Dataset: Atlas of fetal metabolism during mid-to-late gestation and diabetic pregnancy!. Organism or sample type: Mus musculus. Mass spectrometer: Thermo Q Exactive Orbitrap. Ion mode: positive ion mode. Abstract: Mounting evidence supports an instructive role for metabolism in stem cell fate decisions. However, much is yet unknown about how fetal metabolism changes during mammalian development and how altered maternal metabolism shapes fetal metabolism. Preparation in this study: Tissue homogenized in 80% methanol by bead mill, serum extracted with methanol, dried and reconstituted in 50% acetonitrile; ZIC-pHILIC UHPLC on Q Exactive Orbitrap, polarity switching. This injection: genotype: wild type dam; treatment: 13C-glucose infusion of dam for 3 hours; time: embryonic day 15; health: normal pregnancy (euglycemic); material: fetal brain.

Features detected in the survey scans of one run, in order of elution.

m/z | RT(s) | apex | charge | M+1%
212.0144 | 8 | 5.6e4 | - | -
212.0548 | 18 | 1.0e4 | - | -
294.1323 | 18 | 4.1e3 | - | -
212.0619 | 21 | 5.8e4 | - | -
254.1490 | 28 | 4.5e3 | - | -
143.0699 | 31 | 4.2e3 | - | -
190.1162 | 35 | 4.4e3 | - | -
290.0333 | 35 | 4.1e3 | - | -
255.0684 | 35 | 4.1e3 | - | -
231.1584 | 38 | 3.9e3 | - | -
241.1440 | 38 | 3.8e3 | - | -
212.1730 | 41 | 3.2e4 | - | -
137.9835 | 41 | 5.4e3 | - | -
153.0503 | 41 | 5.0e3 | - | -
253.1466 | 41 | 4.8e3 | - | -
207.1334 | 41 | 4.2e3 | - | -
344.2267 | 41 | 3.5e3 | - | -
154.9898 | 45 | 1.4e4 | - | -
194.1538 | 45 | 6.1e3 | - | -
91.0545 | 45 | 4.5e3 | - | -
212.0115 | 48 | 6.7e4 | - | -
166.0495 | 48 | 5.8e3 | - | -
134.0808 | 52 | 4.8e3 | - | -
185.1280 | 52 | 4.0e3 | - | -
231.1333 | 52 | 3.7e3 | - | -
224.0908 | 55 | 4.5e3 | - | -
138.0910 | 55 | 3.6e3 | - | -
257.0615 | 58 | 4.7e3 | - | -
241.2155 | 58 | 3.7e3 | - | -
212.1790 | 62 | 5.0e4 | - | -
645.1237 | 62 | 5.0e3 | - | -
147.1125 | 65 | 5.3e3 | - | -
472.2069 | 65 | 3.9e3 | - | -
388.3404 | 65 | 3.8e3 | - | -
212.0591 | 69 | 4.4e4 | - | -
175.1073 | 69 | 4.4e3 | - | -
204.1592 | 69 | 4.2e3 | - | -
148.0341 | 69 | 3.5e3 | - | -
212.0738 | 72 | 1.4e4 | - | -
171.1724 | 72 | 1.0e4 | - | -
212.0686 | 72 | 5.5e3 | - | -
315.1572 | 76 | 1.1e5 | - | -
212.0630 | 79 | 4.7e4 | - | -
212.0521 | 79 | 2.0e4 | - | -
400.2429 | 85 | 1.6e5 | - | -
876.5567 | 85 | 1.5e5 | - | -
834.5263 | 85 | 1.4e5 | - | -
126.0790 | 85 | 1.3e5 | - | -
663.4521 | 88 | 1.6e5 | - | -
716.5541 | 88 | 1.4e5 | - | -
621.3084 | 88 | 1.3e5 | - | -
738.5039 | 88 | 1.0e5 | - | -
792.5871 | 91 | 2.2e5 | - | -
85.3956 | 91 | 2.1e5 | - | -
724.5252 | 91 | 2.1e5 | 1 | 60
391.2832 | 91 | 2.1e5 | - | -
532.3829 | 91 | 2.0e5 | - | -
744.5523 | 91 | 2.0e5 | 1 | 52
676.4893 | 91 | 1.9e5 | - | -
81.6169 | 91 | 1.9e5 | - | -
570.4561 | 91 | 1.9e5 | - | -
86.7273 | 91 | 1.8e5 | - | -
84.7315 | 91 | 1.6e5 | - | -
78.3909 | 91 | 1.6e5 | - | -
450.3777 | 91 | 1.6e5 | - | -
90.0658 | 91 | 1.6e5 | - | -
344.2606 | 91 | 1.6e5 | - | -
752.5551 | 91 | 1.5e5 | - | -
89.9533 | 91 | 1.3e5 | - | -
84.0606 | 91 | 1.3e5 | - | -
87.5106 | 91 | 1.3e5 | - | -
732.7781 | 91 | 1.3e5 | - | -
818.6036 | 91 | 1.3e5 | - | -
860.6129 | 91 | 1.1e5 | - | -
858.5973 | 91 | 1.1e5 | - | -
85.5071 | 91 | 9.1e4 | - | -
526.4302 | 93 | 2.2e5 | - | -
396.3097 | 93 | 2.2e5 | - | -
282.2478 | 93 | 2.1e5 | - | -
380.3360 | 93 | 2.1e5 | - | -
280.3898 | 93 | 1.9e5 | - | -
135.0801 | 93 | 1.6e5 | - | -
81.6179 | 93 | 1.6e5 | - | -
772.5818 | 93 | 1.6e5 | - | -
752.5192 | 93 | 1.6e5 | - | -
297.2413 | 93 | 1.5e5 | - | -
434.7787 | 93 | 1.5e5 | - | -
149.0229 | 93 | 1.4e5 | - | -
700.4890 | 93 | 1.4e5 | - | -
288.2524 | 93 | 1.4e5 | - | -
320.3149 | 93 | 1.3e5 | - | -
78.6149 | 93 | 1.2e5 | - | -
433.3296 | 93 | 1.1e5 | - | -
287.2211 | 93 | 8.2e4 | - | -
306.2989 | 96 | 2.0e5 | - | -
424.3621 | 96 | 2.0e5 | - | -
390.3201 | 96 | 2.0e5 | - | -
182.1536 | 96 | 1.9e5 | - | -
91.2858 | 96 | 1.9e5 | - | -
356.2784 | 96 | 1.8e5 | - | -
336.3098 | 96 | 1.7e5 | - | -
254.2473 | 96 | 1.7e5 | - | -
345.2737 | 96 | 1.7e5 | - | -
210.1483 | 96 | 1.6e5 | - | -
294.2056 | 96 | 1.6e5 | - | -
729.5888 | 96 | 1.5e5 | - | -
292.2835 | 96 | 1.4e5 | - | -
256.1541 | 96 | 1.4e5 | - | -
71.0852 | 96 | 1.3e5 | - | -
576.4091 | 96 | 1.2e5 | - | -
140.8856 | 96 | 1.2e5 | - | -
183.1365 | 96 | 1.0e5 | - | -
650.4378 | 96 | 8.1e4 | - | -
198.1848 | 99 | 2.1e5 | - | -
236.1123 | 99 | 2.1e5 | - | -
205.1429 | 99 | 2.0e5 | - | -
222.1694 | 99 | 1.8e5 | - | -
428.3722 | 99 | 1.7e5 | - | -
341.3152 | 99 | 1.7e5 | - | -
184.1692 | 99 | 1.7e5 | - | -
208.1902 | 99 | 1.7e5 | - | -
300.2890 | 99 | 1.6e5 | - | -
432.2366 | 99 | 1.5e5 | - | -
270.2419 | 99 | 1.5e5 | - | -
720.5505 | 99 | 1.4e5 | - | -
430.2016 | 99 | 1.3e5 | - | -
540.4452 | 99 | 1.3e5 | - | -
751.5430 | 99 | 9.8e4 | - | -
70.0650 | 99 | 9.7e4 | - | -
212.2003 | 99 | 9.2e4 | - | -
158.1535 | 102 | 2.0e5 | - | -
502.2930 | 102 | 2.0e5 | - | -
228.1952 | 102 | 1.8e5 | - | -
401.1582 | 102 | 1.7e5 | - | -
83.0849 | 102 | 1.6e5 | - | -
438.2967 | 102 | 1.5e5 | - | -
267.1218 | 102 | 1.5e5 | - | -
302.2445 | 102 | 1.4e5 | - | -
308.2210 | 102 | 1.4e5 | - | -
272.1850 | 102 | 1.1e5 | - | -
111.0805 | 102 | 8.2e4 | - | -
172.1691 | 105 | 2.0e5 | - | -
307.2368 | 105 | 1.8e5 | - | -
200.1640 | 105 | 1.7e5 | - | -
365.3000 | 105 | 1.5e5 | - | -
326.2315 | 105 | 1.2e5 | - | -
290.2104 | 105 | 1.2e5 | - | -
125.0959 | 105 | 1.1e5 | - | -
195.1374 | 105 | 9.8e4 | - | -
398.3251 | 108 | 2.1e5 | - | -
209.1531 | 108 | 2.1e5 | - | -
107.0704 | 108 | 1.9e5 | - | -
272.2575 | 108 | 1.5e5 | - | -
370.2943 | 108 | 1.3e5 | - | -
169.1218 | 108 | 1.3e5 | - | -
226.1795 | 108 | 1.1e5 | - | -
224.1851 | 108 | 1.0e5 | - | -
191.1273 | 108 | 8.7e4 | - | -
169.0855 | 108 | 7.8e4 | - | -
244.1902 | 111 | 2.2e5 | - | -
388.2527 | 111 | 1.9e5 | - | -
109.1012 | 111 | 1.7e5 | - | -
266.2049 | 111 | 1.5e5 | - | -
199.1437 | 111 | 1.5e5 | - | -
225.1479 | 111 | 1.1e5 | - | -
180.1014 | 111 | 1.1e5 | - | -
166.1434 | 111 | 9.4e4 | - | -
480.3434 | 111 | 9.4e4 | - | -
141.0906 | 111 | 8.6e4 | - | -
224.1639 | 114 | 2.1e5 | - | -
343.2944 | 114 | 2.0e5 | - | -
193.1431 | 114 | 1.9e5 | - | -
292.2111 | 114 | 1.7e5 | - | -
117.0910 | 114 | 1.6e5 | - | -
416.3356 | 114 | 1.5e5 | - | -
244.2265 | 114 | 1.4e5 | - | -
207.1374 | 114 | 1.2e5 | - | -
274.2733 | 114 | 1.1e5 | - | -
210.1694 | 114 | 8.7e4 | - | -
173.1168 | 114 | 8.6e4 | - | -
183.1013 | 114 | 8.1e4 | - | -
158.1172 | 117 | 1.9e5 | - | -
238.1195 | 117 | 1.9e5 | - | -
221.1693 | 117 | 1.9e5 | - | -
239.1748 | 117 | 1.8e5 | - | -
198.1485 | 117 | 1.6e5 | - | -
219.1123 | 117 | 1.3e5 | - | -
111.1169 | 117 | 1.3e5 | - | -
231.1696 | 117 | 1.3e5 | - | -
228.1589 | 117 | 9.3e4 | - | -
518.3201 | 117 | 7.7e4 | - | -
187.1260 | 117 | 7.5e4 | - | -
359.3145 | 117 | 7.1e4 | - | -
216.1590 | 120 | 1.9e5 | - | -
220.1536 | 120 | 1.8e5 | - | -
196.0964 | 120 | 1.8e5 | - | -
121.1011 | 120 | 1.5e5 | - | -
171.1012 | 120 | 1.4e5 | - | -
213.1590 | 120 | 1.2e5 | - | -
218.1381 | 120 | 1.1e5 | - | -
72.0440 | 120 | 1.1e5 | - | -
257.1487 | 120 | 1.0e5 | - | -
186.1120 | 120 | 9.8e4 | - | -
383.3254 | 120 | 8.4e4 | - | -
203.1384 | 120 | 8.0e4 | - | -
383.2163 | 120 | 6.8e4 | - | -
199.1480 | 120 | 5.8e4 | - | -
144.1096 | 120 | 5.7e4 | - | -
125.0708 | 123 | 1.0e5 | - | -
348.3096 | 123 | 7.2e4 | - | -
194.1171 | 126 | 1.5e5 | - | -
146.1172 | 126 | 1.4e5 | - | -
212.0838 | 126 | 9.6e4 | - | -
251.1020 | 126 | 9.5e4 | - | -
381.2963 | 126 | 8.1e4 | - | -
353.2653 | 126 | 5.7e4 | - | -
144.1016 | 126 | 5.5e4 | - | -
162.1120 | 126 | 4.3e4 | - | -
203.1271 | 126 | 3.9e4 | - | -
130.0861 | 129 | 7.7e4 | - | -
246.1330 | 129 | 3.0e4 | - | -
151.0962 | 133 | 1.8e5 | - | -
168.1227 | 133 | 1.5e5 | - | -
212.1754 | 133 | 9.5e4 | - | -
197.0932 | 133 | 9.3e4 | - | -
212.1050 | 133 | 8.8e4 | - | -
156.1016 | 133 | 7.1e4 | - | -
304.2107 | 133 | 6.4e4 | - | -
212.1030 | 133 | 5.7e4 | - | -
382.1993 | 133 | 5.7e4 | - | -
462.2968 | 133 | 5.0e4 | - | -
203.0479 | 133 | 4.3e4 | - | -
155.0811 | 133 | 3.9e4 | - | -
212.1082 | 133 | 3.9e4 | - | -
326.3770 | 133 | 3.7e4 | - | -
168.0685 | 133 | 3.5e4 | - | -
173.1281 | 136 | 1.6e5 | - | -
208.1540 | 136 | 1.5e5 | - | -
100.0759 | 136 | 7.6e4 | - | -
134.0809 | 136 | 3.7e4 | - | -
152.0470 | 139 | 1.1e5 | - | -
509.1832 | 139 | 9.4e4 | 1 | 33
136.0613 | 139 | 9.3e4 | - | -
234.1330 | 139 | 8.8e4 | - | -
579.3671 | 139 | 5.1e4 | - | -
209.0684 | 139 | 4.8e4 | - | -
784.3841 | 139 | 4.4e4 | - | -
190.0494 | 139 | 3.6e4 | - | -
301.1059 | 139 | 2.8e4 | - | -
282.1481 | 142 | 6.5e4 | - | -
132.1017 | 142 | 4.7e4 | - | -
212.0098 | 142 | 4.2e4 | - | -
283.2287 | 142 | 2.5e4 | - | -
120.0556 | 142 | 2.3e4 | - | -
218.1746 | 142 | 2.1e4 | - | -
86.0604 | 145 | 8.7e4 | - | -
176.0372 | 149 | 1.7e5 | - | -
212.0606 | 149 | 9.5e4 | - | -
127.0501 | 149 | 6.7e4 | - | -
161.0917 | 149 | 4.8e4 | - | -
243.0968 | 149 | 4.8e4 | - | -
207.1236 | 149 | 3.3e4 | - | -
189.1482 | 149 | 2.2e4 | - | -
160.0965 | 152 | 1.1e5 | - | -
282.3343 | 152 | 7.2e4 | - | -
146.9800 | 152 | 6.8e4 | - | -
150.0580 | 152 | 6.6e4 | - | -
102.0552 | 152 | 5.9e4 | - | -
123.0914 | 152 | 5.3e4 | - | -
123.0711 | 152 | 5.2e4 | - | -
609.3433 | 152 | 5.1e4 | - | -
404.3259 | 152 | 4.9e4 | - | -
476.1660 | 152 | 3.9e4 | - | -
223.1170 | 152 | 2.8e4 | - | -
214.2523 | 152 | 2.4e4 | - | -
136.0389 | 152 | 2.3e4 | - | -
144.9819 | 155 | 1.6e5 | - | -
154.0494 | 155 | 4.8e4 | - | -
124.0523 | 155 | 3.8e4 | - | -
262.0232 | 158 | 1.4e5 | - | -
123.0693 | 158 | 4.7e4 | - | -
170.0920 | 158 | 3.9e4 | - | -
332.3302 | 158 | 3.3e4 | - | -
177.0656 | 158 | 2.3e4 | - | -
246.1693 | 161 | 2.0e5 | 1 | 11
123.0195 | 161 | 4.9e4 | - | -
244.9968 | 161 | 3.4e4 | - | -
233.1491 | 161 | 3.1e4 | - | -
286.0230 | 161 | 2.6e4 | - | -
128.9534 | 161 | 2.3e4 | - | -
146.0072 | 161 | 2.3e4 | - | -
104.0428 | 161 | 1.7e4 | - | -
257.1681 | 161 | 1.5e4 | - | -
160.0424 | 161 | 1.4e4 | - | -
186.1234 | 161 | 1.4e4 | - | -
271.0739 | 165 | 1.8e5 | 1 | 12
193.0944 | 165 | 9.2e4 | - | -
380.0857 | 165 | 7.2e4 | - | -
147.0761 | 165 | 4.8e4 | - | -
235.1170 | 165 | 3.2e4 | - | -
177.0406 | 165 | 2.2e4 | - | -
251.0538 | 165 | 1.8e4 | - | -
297.1435 | 168 | 4.0e4 | - | -
256.0583 | 168 | 3.1e4 | - | -
147.0262 | 168 | 1.9e4 | - | -
212.0327 | 168 | 1.5e4 | - | -
100.0216 | 168 | 1.5e4 | - | -
189.1230 | 171 | 6.1e4 | - | -
304.2988 | 171 | 4.6e4 | - | -
115.0502 | 171 | 3.0e4 | - | -
146.0740 | 171 | 2.1e4 | - | -
274.1754 | 171 | 2.1e4 | - | -
461.1798 | 171 | 1.9e4 | - | -
279.1331 | 171 | 1.7e4 | - | -
434.3333 | 171 | 1.5e4 | - | -
142.0860 | 174 | 5.4e4 | - | -
148.1329 | 174 | 4.9e4 | - | -
219.0181 | 174 | 3.7e4 | - | -
232.0614 | 174 | 2.5e4 | - | -
216.0662 | 174 | 2.0e4 | - | -
146.0207 | 174 | 1.8e4 | - | -
269.1488 | 174 | 1.4e4 | - | -
317.1532 | 174 | 1.2e4 | - | -
212.1284 | 177 | 9.9e4 | - | -
164.0372 | 177 | 8.4e4 | - | -
217.1179 | 177 | 6.8e4 | - | -
219.1334 | 177 | 6.5e4 | - | -
154.0607 | 177 | 5.3e4 | - | -
150.0547 | 177 | 5.1e4 | - | -
206.0478 | 177 | 4.0e4 | - | -
254.1014 | 177 | 2.2e4 | - | -
170.0808 | 177 | 1.9e4 | - | -
269.1600 | 177 | 1.8e4 | - | -
308.0840 | 177 | 1.7e4 | - | -
243.1369 | 177 | 1.5e4 | - | -
118.1225 | 177 | 1.5e4 | - | -
160.0601 | 177 | 1.4e4 | - | -
104.0991 | 177 | 1.3e4 | - | -
416.0270 | 177 | 1.3e4 | - | -
286.1024 | 180 | 1.4e5 | 1 | 15
329.0040 | 180 | 2.9e4 | - | -
462.1502 | 180 | 2.4e4 | - | -
232.1660 | 180 | 1.9e4 | - | -
159.0761 | 180 | 1.5e4 | - | -
143.1540 | 180 | 1.3e4 | - | -
113.0711 | 180 | 1.2e4 | - | -
220.0797 | 184 | 1.1e5 | - | -
206.0806 | 184 | 8.7e4 | - | -
240.1013 | 184 | 7.9e4 | 1 | 18
169.0605 | 184 | 6.6e4 | - | -
178.0529 | 184 | 4.4e4 | - | -
224.0911 | 184 | 3.4e4 | - | -
282.2288 | 184 | 3.2e4 | - | -
229.0814 | 184 | 2.6e4 | - | -
261.0278 | 184 | 2.4e4 | - | -
394.3514 | 184 | 1.3e4 | - | -
309.3254 | 187 | 1.5e5 | 1 | 23
220.1276 | 187 | 7.6e4 | - | -
165.0859 | 187 | 5.5e4 | - | -
220.1350 | 187 | 2.8e4 | - | -
260.1600 | 187 | 2.4e4 | - | -
305.0847 | 187 | 1.9e4 | - | -
265.1750 | 187 | 1.9e4 | - | -
223.1072 | 187 | 1.8e4 | - | -
283.1029 | 190 | 2.2e5 | 1 | 12
151.0611 | 190 | 1.4e5 | - | -
220.1540 | 190 | 1.4e5 | - | -
312.1293 | 190 | 1.2e5 | 1 | 11
232.1168 | 190 | 3.0e4 | - | -
171.1374 | 190 | 2.3e4 | - | -
173.0804 | 190 | 2.2e4 | - | -
311.1260 | 190 | 1.9e4 | - | -
122.0811 | 190 | 1.1e4 | - | -
220.1062 | 193 | 1.3e5 | - | -
453.1863 | 193 | 1.0e5 | 1 | 17
220.1318 | 193 | 5.0e4 | - | -
217.0819 | 193 | 3.3e4 | - | -
264.0811 | 193 | 3.3e4 | - | -
323.0944 | 193 | 2.7e4 | - | -
164.0914 | 193 | 2.4e4 | - | -
194.1382 | 193 | 2.1e4 | - | -
223.0958 | 193 | 1.8e4 | - | -
232.0576 | 193 | 1.8e4 | - | -
227.1019 | 193 | 1.8e4 | - | -
316.1496 | 193 | 1.7e4 | - | -
236.1123 | 193 | 1.7e4 | - | -
252.0477 | 193 | 1.6e4 | - | -
438.3776 | 193 | 1.5e4 | - | -
85.0280 | 193 | 1.4e4 | - | -
314.2681 | 193 | 1.2e4 | - | -
288.2525 | 193 | 1.1e4 | - | -
258.0731 | 196 | 1.6e5 | 1 | 12
246.1137 | 196 | 1.2e5 | 1 | 10
276.1797 | 196 | 1.1e5 | - | -
212.1772 | 196 | 1.0e5 | - | -
212.0618 | 196 | 9.2e4 | - | -
221.1149 | 196 | 6.9e4 | - | -
113.0347 | 196 | 5.9e4 | - | -
276.1950 | 196 | 3.9e4 | - | -
390.2222 | 196 | 3.6e4 | - | -
